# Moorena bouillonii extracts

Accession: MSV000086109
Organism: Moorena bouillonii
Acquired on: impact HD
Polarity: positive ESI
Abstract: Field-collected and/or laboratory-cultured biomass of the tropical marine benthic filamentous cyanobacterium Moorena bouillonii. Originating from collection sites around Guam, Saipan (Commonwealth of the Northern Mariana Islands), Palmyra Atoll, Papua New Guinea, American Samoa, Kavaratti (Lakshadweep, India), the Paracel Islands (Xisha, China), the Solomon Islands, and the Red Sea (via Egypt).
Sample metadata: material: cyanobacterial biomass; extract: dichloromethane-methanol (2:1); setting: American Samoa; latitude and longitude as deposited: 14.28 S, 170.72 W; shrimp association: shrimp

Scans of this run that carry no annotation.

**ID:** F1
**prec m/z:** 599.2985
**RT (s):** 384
#Ion m/z;I
123.053;6
145.078;5
147.092;10
149.071;5
161.075;5
165.105;13
177.147;6
185.115;6
199.091;5
209.109;5
213.112;7
484.212;8
513.259;20
514.274;7
539.242;25
540.250;8
557.250;385
558.253;169
559.256;39
579.782;5
580.289;5
597.433;47
597.599;6
599.299;999
$$$$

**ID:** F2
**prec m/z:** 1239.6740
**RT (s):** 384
#Ion m/z;I
535.272;16
575.297;12
576.307;13
577.317;999
578.320;392
579.323;80
580.330;14
663.355;791
664.359;335
665.362;82
666.363;18
$$$$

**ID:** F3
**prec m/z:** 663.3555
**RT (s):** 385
#Ion m/z;I
461.230;9
462.237;8
507.272;9
517.258;19
518.263;7
533.254;34
534.259;32
535.269;359
536.272;125
537.274;22
575.301;124
576.305;57
577.317;659
578.320;278
579.323;51
580.327;7
603.298;12
621.308;120
622.311;50
623.313;11
663.355;999
$$$$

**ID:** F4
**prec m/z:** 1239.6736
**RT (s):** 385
#Ion m/z;I
535.269;17
575.304;10
576.310;20
577.316;999
578.319;391
579.324;86
580.322;11
599.297;13
662.345;16
663.355;782
664.359;309
665.360;73
$$$$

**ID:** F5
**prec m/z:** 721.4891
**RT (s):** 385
#Ion m/z;I
121.073;16
237.207;20
243.069;13
283.214;19
311.245;38
312.253;11
416.268;17
467.256;83
468.262;27
469.255;12
473.310;14
495.291;133
496.293;52
575.304;11
577.317;14
578.311;12
600.297;22
601.525;11
631.315;17
663.326;13
691.347;13
718.489;20
718.529;19
718.652;44
719.377;12
719.480;24
719.665;28
721.488;999
$$$$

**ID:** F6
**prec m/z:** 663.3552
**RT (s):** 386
#Ion m/z;I
461.229;11
462.237;8
517.259;22
533.253;43
534.260;35
535.269;353
536.272;127
537.275;21
575.301;153
576.305;75
577.317;681
578.320;289
579.322;48
603.296;15
604.301;7
621.308;129
622.311;56
623.314;9
663.355;999
$$$$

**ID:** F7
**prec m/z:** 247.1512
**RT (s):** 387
#Ion m/z;I
107.032;82
124.061;999
125.062;71
148.064;238
165.092;122
189.094;36
$$$$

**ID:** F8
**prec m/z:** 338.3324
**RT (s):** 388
#Ion m/z;I
69.035;122
81.038;141
83.052;171
88.047;174
95.055;170
97.036;170
97.071;157
98.028;136
102.062;239
107.058;193
111.056;183
111.088;115
116.044;107
121.075;113
135.091;160
139.088;260
142.099;189
149.110;158
158.132;99
256.249;999
257.250;217
321.304;235
336.188;119
338.331;438
$$$$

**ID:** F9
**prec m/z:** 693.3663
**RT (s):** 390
#Ion m/z;I
221.097;44
473.232;115
515.237;46
531.237;197
532.238;102
559.238;93
573.285;999
574.289;485
575.292;138
576.301;46
591.287;46
592.305;170
593.308;106
601.280;151
602.280;86
608.331;47
633.309;273
634.307;110
651.319;64
661.339;561
662.342;264
663.346;101
690.614;81
691.380;70
691.474;47
691.523;47
691.630;82
693.365;478
$$$$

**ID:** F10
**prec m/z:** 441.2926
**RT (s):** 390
#Ion m/z;I
111.052;38
133.078;37
145.080;45
157.080;42
159.095;45
165.030;37
261.108;42
315.145;145
316.150;41
438.368;67
441.292;999
$$$$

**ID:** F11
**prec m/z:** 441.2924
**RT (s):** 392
#Ion m/z;I
95.056;57
105.042;183
159.104;55
200.124;76
287.119;76
315.147;92
438.380;66
439.373;58
441.292;999
$$$$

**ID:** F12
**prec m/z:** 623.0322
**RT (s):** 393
#Ion m/z;I
269.924;46
289.931;61
290.916;35
291.926;42
311.937;35
331.945;106
333.939;40
351.951;84
353.946;47
373.956;44
393.963;209
395.959;35
413.970;132
415.965;113
455.982;168
457.978;57
475.990;209
477.985;344
478.984;37
540.004;902
541.006;100
558.015;291
623.032;999
$$$$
